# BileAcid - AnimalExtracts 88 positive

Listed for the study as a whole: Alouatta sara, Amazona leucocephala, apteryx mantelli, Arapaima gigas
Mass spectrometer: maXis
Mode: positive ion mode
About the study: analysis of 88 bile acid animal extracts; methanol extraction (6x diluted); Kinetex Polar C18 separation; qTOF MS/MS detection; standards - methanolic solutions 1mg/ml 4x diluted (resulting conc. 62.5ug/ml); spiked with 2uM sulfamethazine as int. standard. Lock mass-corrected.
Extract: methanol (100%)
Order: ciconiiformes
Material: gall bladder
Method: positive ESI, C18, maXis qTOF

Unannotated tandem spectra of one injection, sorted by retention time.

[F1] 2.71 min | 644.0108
m/z | intensity
644.0148 | 1.00
603.0234 | 0.12
602.0195 | 0.34
540.0173 | 0.06
489.0792 | 0.07
330.9380 | 0.06

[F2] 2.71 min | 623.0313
m/z | intensity
623.0314 | 1.00
558.0170 | 0.28
541.0092 | 0.11
540.0052 | 0.86
478.9863 | 0.05
477.9888 | 0.35
475.9928 | 0.19
457.9855 | 0.05
455.9868 | 0.18
415.9724 | 0.12
413.9765 | 0.12
395.9649 | 0.04
393.9709 | 0.18
351.9596 | 0.07
331.9535 | 0.10
289.9439 | 0.05

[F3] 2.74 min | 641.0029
m/z | intensity
602.0250 | 1.00
582.0193 | 0.12
519.9374 | 0.07
518.0036 | 0.11
403.0766 | 0.09

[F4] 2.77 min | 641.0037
m/z | intensity
641.0079 | 0.28
604.0290 | 0.10
603.0253 | 0.12
602.0263 | 1.00
582.0095 | 0.14
572.3661 | 0.10
139.0538 | 0.11

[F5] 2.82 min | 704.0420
m/z | intensity
658.4366 | 0.05
645.0021 | 0.15
644.0081 | 1.00
622.0333 | 0.07
602.0189 | 0.21
540.0167 | 0.08
370.9886 | 0.05
309.2375 | 0.06
204.1430 | 0.06

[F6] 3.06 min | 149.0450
m/z | intensity
133.0116 | 1.00
116.0009 | 0.56

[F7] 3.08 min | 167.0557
m/z | intensity
167.0596 | 0.37
157.0021 | 0.13
153.0212 | 0.08
152.0263 | 0.10
151.0238 | 1.00
149.0433 | 0.17
135.0143 | 0.06
134.0116 | 0.09
133.0130 | 0.57
120.0473 | 0.05
115.0019 | 0.14
103.0503 | 0.06

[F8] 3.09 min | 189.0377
m/z | intensity
170.0360 | 0.10
169.0343 | 1.00
167.0566 | 0.23
151.0249 | 0.22
149.0440 | 0.08
133.0147 | 0.11

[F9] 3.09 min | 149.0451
m/z | intensity
149.0437 | 0.09
138.9920 | 0.07
137.0108 | 0.10
134.0133 | 0.17
133.0141 | 1.00
132.9617 | 0.06
120.9773 | 0.06
115.0035 | 0.38

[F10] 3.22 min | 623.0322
m/z | intensity
623.0312 | 1.00
558.0171 | 0.31
541.0060 | 0.12
540.0056 | 0.98
477.9908 | 0.34
475.9930 | 0.18
457.9844 | 0.06
455.9866 | 0.18
415.9720 | 0.12
413.9765 | 0.14
395.9649 | 0.05
393.9704 | 0.20
353.9527 | 0.05
351.9575 | 0.08
331.9535 | 0.12
291.9402 | 0.05
289.9427 | 0.05
287.9470 | 0.04

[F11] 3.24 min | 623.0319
m/z | intensity
623.0328 | 1.00
558.0166 | 0.30
541.0090 | 0.11
540.0069 | 0.99
478.9880 | 0.04
477.9899 | 0.37
475.9944 | 0.21
457.9828 | 0.06
455.9871 | 0.18
415.9731 | 0.14
413.9762 | 0.15
395.9671 | 0.04
393.9719 | 0.20
351.9597 | 0.08
331.9545 | 0.11
329.9579 | 0.04
289.9442 | 0.08
287.9466 | 0.04
269.9356 | 0.05

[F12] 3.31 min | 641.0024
m/z | intensity
622.0427 | 0.12
603.0222 | 0.15
602.0207 | 1.00
540.0089 | 0.12
518.0070 | 0.11
311.1177 | 0.09
185.0879 | 0.09

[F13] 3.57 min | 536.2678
m/z | intensity
536.2680 | 0.41
519.2615 | 0.17
518.2559 | 0.54
500.2411 | 0.10
429.2636 | 0.07
411.2430 | 0.08
410.2727 | 0.06
394.2394 | 0.05
393.2479 | 0.09
267.1216 | 0.06
213.1271 | 0.05
171.1148 | 0.09
148.0044 | 1.00
119.0891 | 0.05

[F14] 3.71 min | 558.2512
m/z | intensity
558.2458 | 0.87
556.2513 | 1.00
555.2543 | 0.76
554.2416 | 0.86
538.2543 | 0.21
537.2297 | 0.24
524.2347 | 0.50
522.2344 | 0.24
502.2339 | 0.31
500.2092 | 0.22
462.2626 | 0.24
199.1400 | 0.20

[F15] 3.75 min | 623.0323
m/z | intensity
623.0328 | 1.00
558.0172 | 0.34
541.0079 | 0.11
540.0065 | 0.95
478.9834 | 0.04
477.9893 | 0.34
475.9944 | 0.20
457.9820 | 0.06
455.9875 | 0.19
415.9722 | 0.14
413.9767 | 0.14
393.9713 | 0.18
373.9644 | 0.04
353.9565 | 0.05
351.9600 | 0.07
331.9539 | 0.10
329.9582 | 0.04
291.9392 | 0.04
290.9287 | 0.04
289.9433 | 0.06

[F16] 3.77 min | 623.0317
m/z | intensity
623.0319 | 0.92
559.0198 | 0.05
558.0161 | 0.33
541.0090 | 0.10
540.0062 | 1.00
477.9885 | 0.37
475.9933 | 0.23
457.9827 | 0.06
455.9874 | 0.21
415.9719 | 0.12
413.9769 | 0.13
393.9710 | 0.20
353.9572 | 0.05
351.9593 | 0.10
331.9544 | 0.11
289.9431 | 0.05

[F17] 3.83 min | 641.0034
m/z | intensity
622.0203 | 0.13
603.0221 | 0.19
602.0262 | 1.00
554.2391 | 0.15
542.2568 | 0.28
539.9913 | 0.20
524.2332 | 0.20
381.0691 | 0.12
319.0751 | 0.11
151.0802 | 0.11

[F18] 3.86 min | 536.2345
m/z | intensity
536.2371 | 1.00
520.2590 | 0.04
519.2318 | 0.08
518.2260 | 0.27
516.1738 | 0.03
502.2644 | 0.02
501.2186 | 0.02
500.2201 | 0.05
489.2030 | 0.01
484.2484 | 0.04
413.2729 | 0.01
410.2278 | 0.01
409.2353 | 0.02
377.2528 | 0.02
359.2391 | 0.02
345.1519 | 0.01
257.1867 | 0.01
227.1425 | 0.01
208.0676 | 0.01
150.0090 | 0.01
148.0031 | 0.09
126.0225 | 0.03

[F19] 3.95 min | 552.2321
m/z | intensity
552.2310 | 1.00
550.1971 | 0.02
548.2060 | 0.01
537.2606 | 0.02
536.2647 | 0.07
535.2216 | 0.02
534.2170 | 0.10
534.1545 | 0.02
532.1757 | 0.02
519.2620 | 0.03
518.2512 | 0.04
514.1846 | 0.02
501.2570 | 0.02
500.2530 | 0.05
498.2159 | 0.01
480.2368 | 0.01
411.2497 | 0.08
393.2402 | 0.03
389.2057 | 0.01
367.0036 | 0.01
359.0546 | 0.01
355.0607 | 0.01
336.2548 | 0.01
277.1532 | 0.02
273.1801 | 0.01
263.1093 | 0.02
255.2150 | 0.02
255.1762 | 0.02
227.1397 | 0.01
211.1568 | 0.01
199.0519 | 0.01
173.9883 | 0.02
148.0027 | 0.14
129.1066 | 0.01

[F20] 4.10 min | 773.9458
m/z | intensity
516.2977 | 0.11
499.2908 | 0.09
498.2873 | 0.30
481.2806 | 0.13
480.2771 | 0.45
464.2684 | 0.08
463.2702 | 0.29
462.2663 | 1.00
337.2523 | 0.14

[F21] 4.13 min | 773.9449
m/z | intensity
516.2993 | 0.11
499.2918 | 0.09
498.2882 | 0.29
481.2806 | 0.14
480.2776 | 0.45
464.2682 | 0.08
463.2701 | 0.29
462.2669 | 1.00
337.2523 | 0.14

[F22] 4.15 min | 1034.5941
m/z | intensity
1032.5931 | 0.05
1031.5898 | 0.08
517.3019 | 0.04
516.2985 | 0.13
499.2911 | 0.11
498.2881 | 0.36
482.2780 | 0.05
481.2807 | 0.17
480.2772 | 0.52
464.2685 | 0.09
463.2701 | 0.32
462.2666 | 1.00
337.2523 | 0.11

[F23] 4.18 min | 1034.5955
m/z | intensity
1032.5917 | 0.05
1031.5886 | 0.07
517.3009 | 0.04
516.2982 | 0.13
499.2912 | 0.11
498.2879 | 0.34
482.2778 | 0.05
481.2806 | 0.17
480.2773 | 0.52
464.2681 | 0.09
463.2701 | 0.33
462.2666 | 1.00
337.2523 | 0.12

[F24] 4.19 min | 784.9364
m/z | intensity
540.2823 | 0.09
539.2850 | 0.32
538.2811 | 1.00
521.2736 | 0.04
520.2703 | 0.27
516.2994 | 0.07
502.2584 | 0.11
499.2915 | 0.06
498.2879 | 0.23
481.2810 | 0.13
480.2767 | 0.39
464.2714 | 0.06
463.2679 | 0.27
462.2669 | 0.88
413.2664 | 0.08
337.2534 | 0.16

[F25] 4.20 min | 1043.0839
m/z | intensity
1034.5991 | 0.06
1033.5902 | 0.13
1032.5928 | 0.27
1031.5870 | 0.48
1013.5861 | 0.04
540.2842 | 0.09
539.2851 | 0.29
538.2805 | 1.00
533.3264 | 0.06
520.2714 | 0.07
518.3011 | 0.07
517.3022 | 0.16
516.2982 | 0.44
500.2917 | 0.07
499.2905 | 0.13
498.2877 | 0.64
482.2792 | 0.07
481.2823 | 0.18
480.2773 | 0.56
464.2709 | 0.05
463.2685 | 0.20
462.2672 | 0.57
337.2555 | 0.04

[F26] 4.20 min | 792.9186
m/z | intensity
560.2672 | 0.06
554.2443 | 0.08
539.2864 | 0.10
538.2814 | 0.37
520.2738 | 0.09
516.2961 | 0.06
500.2153 | 0.15
499.2881 | 0.05
498.2849 | 0.17
482.2775 | 0.04
481.2787 | 0.13
480.2752 | 0.45
464.2665 | 0.07
463.2705 | 0.29
462.2664 | 1.00
413.2737 | 0.05
338.2565 | 0.08
337.2529 | 0.19
319.2409 | 0.04
227.1457 | 0.06

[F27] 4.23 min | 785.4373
m/z | intensity
540.2789 | 0.15
539.2843 | 0.40
538.2802 | 1.00
522.2703 | 0.04
521.2746 | 0.11
520.2692 | 0.26
518.2986 | 0.04
517.2968 | 0.04
516.2950 | 0.17
503.2596 | 0.05
502.2574 | 0.10
500.2895 | 0.04
498.2867 | 0.09
484.2429 | 0.06
481.2798 | 0.20
480.2781 | 0.30
464.2643 | 0.08
463.2675 | 0.22
462.2652 | 0.89
413.2644 | 0.09
395.2552 | 0.05
338.2566 | 0.04
337.2512 | 0.16
319.2364 | 0.06
208.0569 | 0.11

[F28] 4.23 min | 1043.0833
m/z | intensity
1033.5853 | 0.08
1032.6046 | 0.18
1031.5817 | 0.38
560.2617 | 0.05
554.2350 | 0.09
540.2773 | 0.13
539.2833 | 0.19
538.2834 | 1.00
533.3219 | 0.17
526.2054 | 0.06
525.2077 | 0.10
524.2012 | 0.21
518.2877 | 0.09
517.2987 | 0.19
516.2971 | 0.80
500.2894 | 0.05
499.2906 | 0.37
498.2886 | 0.39
482.2758 | 0.07
481.2826 | 0.18
480.2759 | 0.50
463.2741 | 0.26
462.2618 | 0.68
145.0526 | 0.06

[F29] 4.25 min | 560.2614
m/z | intensity
560.2614 | 1.00
558.2476 | 0.03
554.2476 | 0.03
522.2306 | 0.02
518.2170 | 0.02
518.1808 | 0.02
516.1792 | 0.03
506.3140 | 0.03
505.3181 | 0.07
504.3137 | 0.11
380.3022 | 0.03
379.2986 | 0.06
352.3166 | 0.02
351.3048 | 0.02
325.2433 | 0.02
306.1688 | 0.02
290.1359 | 0.03
283.2443 | 0.02
281.2232 | 0.02
269.1852 | 0.03
255.2149 | 0.02
254.1964 | 0.03
253.1935 | 0.06
249.0933 | 0.02
242.2004 | 0.02
241.1913 | 0.04
227.1804 | 0.05
215.1776 | 0.02
213.1658 | 0.02
201.1682 | 0.02
179.1457 | 0.02
171.1180 | 0.02
159.1195 | 0.02
145.1004 | 0.06
126.9409 | 0.02
97.1012 | 0.03

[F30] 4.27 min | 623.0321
m/z | intensity
623.0322 | 1.00
558.0168 | 0.33
541.0083 | 0.11
540.0057 | 0.98
477.9887 | 0.35
475.9946 | 0.20
457.9831 | 0.05
455.9870 | 0.18
415.9748 | 0.12
413.9771 | 0.12
395.9677 | 0.05
393.9708 | 0.21
351.9609 | 0.09
331.9538 | 0.10
291.9383 | 0.04
289.9427 | 0.07

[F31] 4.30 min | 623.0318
m/z | intensity
623.0314 | 1.00
559.0228 | 0.04
558.0169 | 0.33
541.0094 | 0.13
540.0070 | 1.00
478.9885 | 0.05
477.9898 | 0.38
475.9936 | 0.22
457.9831 | 0.06
455.9876 | 0.20
415.9724 | 0.14
413.9768 | 0.13
395.9679 | 0.04
393.9716 | 0.21
353.9552 | 0.04
351.9593 | 0.08
331.9540 | 0.11
289.9427 | 0.05

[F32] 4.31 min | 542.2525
m/z | intensity
542.2509 | 1.00
540.2207 | 0.05
536.2355 | 0.04
521.2603 | 0.07
517.1985 | 0.04
506.2791 | 0.04
505.2280 | 0.04
498.1820 | 0.04
485.2592 | 0.06
480.4812 | 0.05
465.2568 | 0.10
463.2031 | 0.04
462.2977 | 0.04
447.2451 | 0.05
446.2108 | 0.05
432.0675 | 0.04
429.1887 | 0.06
427.1965 | 0.09
411.1916 | 0.04
410.1944 | 0.05
409.1830 | 0.08
355.2668 | 0.05
333.1249 | 0.04
212.0323 | 0.04
195.1383 | 0.04
174.1407 | 0.04
136.0606 | 0.04

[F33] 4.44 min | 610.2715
m/z | intensity
610.2725 | 1.00
608.2687 | 0.03
602.3080 | 0.03
600.2859 | 0.02
593.2609 | 0.02
592.2589 | 0.16
587.2490 | 0.04
585.1936 | 0.02
574.2405 | 0.02
574.2002 | 0.03
572.2236 | 0.02
536.2036 | 0.02
502.2175 | 0.02
464.9816 | 0.02
394.1548 | 0.02
325.8686 | 0.02
237.1805 | 0.03
148.0091 | 0.03
135.1138 | 0.02
127.1100 | 0.02

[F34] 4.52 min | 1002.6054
m/z | intensity
483.2961 | 0.05
482.2925 | 0.15
466.2835 | 0.09
465.2855 | 0.34
464.2822 | 1.00

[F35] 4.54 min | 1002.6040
m/z | intensity
483.2972 | 0.05
482.2935 | 0.14
466.2842 | 0.09
465.2856 | 0.33
464.2824 | 1.00

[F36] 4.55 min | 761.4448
m/z | intensity
524.2864 | 0.08
523.2875 | 0.22
522.2854 | 0.73
505.2794 | 0.11
504.2757 | 0.31
487.2666 | 0.08
486.2630 | 0.25
482.2930 | 0.14
466.2856 | 0.09
465.2847 | 0.27
464.2830 | 1.00

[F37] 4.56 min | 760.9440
m/z | intensity
524.2823 | 0.06
523.2873 | 0.18
522.2838 | 0.67
505.2777 | 0.07
504.2751 | 0.28
500.3011 | 0.04
487.2685 | 0.08
486.2637 | 0.26
482.2921 | 0.12
466.2821 | 0.09
465.2843 | 0.26
464.2821 | 1.00

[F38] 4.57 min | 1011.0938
m/z | intensity
1000.6065 | 0.06
999.6029 | 0.11
524.2840 | 0.07
523.2905 | 0.30
522.2861 | 1.00
504.2753 | 0.07
501.3039 | 0.05
500.3032 | 0.13
483.2965 | 0.15
482.2931 | 0.39
466.2839 | 0.07
465.2868 | 0.23
464.2826 | 0.94

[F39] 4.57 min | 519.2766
m/z | intensity
504.2759 | 0.21
503.2318 | 0.08
502.2314 | 0.24
487.2697 | 0.11
486.2650 | 1.00
466.2831 | 0.08
465.2855 | 0.19
464.2817 | 0.61
339.2677 | 0.09
215.1786 | 0.07
208.0635 | 0.06
201.1626 | 0.11
175.1478 | 0.07
148.0034 | 0.49
126.0219 | 0.05

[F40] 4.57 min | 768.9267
m/z | intensity
544.2732 | 0.06
523.2880 | 0.14
522.2844 | 0.41
505.2777 | 0.05
504.2700 | 0.18
502.2281 | 0.10
486.2609 | 0.11
482.2943 | 0.08
466.2808 | 0.10
465.2855 | 0.42
464.2843 | 1.00
339.2652 | 0.05
201.1614 | 0.05
